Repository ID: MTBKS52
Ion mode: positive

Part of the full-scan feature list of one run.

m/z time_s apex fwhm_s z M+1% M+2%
141.962 230 2.8e1 6 - - -
600.619 230 1.1e1 5 - - -
988.315 231 3.8e1 2 - - -
461.110 231 2.2e1 3 - - -
318.047 231 2.0e1 3 - - -
925.141 231 1.3e1 4 - - -
338.555 231 3.1e1 3 - - -
600.115 232 4.2e1 5 - - -
593.128 232 2.0e1 4 - - -
407.186 232 1.5e1 8 - - -
629.138 232 1.3e1 4 - - -
143.120 232 1.3e1 2 - - -
599.609 232 2.6e1 3 - - -
377.152 232 1.6e1 4 - - -
618.076 233 2.5e1 3 - - -
773.210 233 1.3e1 5 - - -
745.361 233 1.2e1 3 - - -
458.230 234 4.9e1 4 - - -
158.004 234 9.1e0 5 - - -
644.173 235 4.3e1 5 - - -
1885.402 235 3.7e1 3 - - -
611.413 235 3.0e1 3 - - -
545.046 235 3.0e1 4 - - -
1278.284 235 1.3e1 3 - - -
447.105 236 3.4e1 4 - - -
649.124 236 2.0e1 4 - - -
662.078 236 1.2e1 4 - - -
633.143 236 3.8e1 5 1 56 -
625.151 237 2.0e1 3 - - -
640.788 238 2.6e1 3 - - -
169.980 238 1.0e1 6 - - -
341.148 239 1.4e1 3 - - -
112.020 239 1.0e1 8 - - -
113.966 239 4.6e1 4 - - -
111.022 239 2.3e1 8 - - -
598.187 239 1.6e1 5 - - -
112.015 239 9.1e0 5 - - -
765.378 240 2.2e1 3 - - -
111.982 240 1.1e1 4 - - -
110.018 240 8.1e0 5 - - -
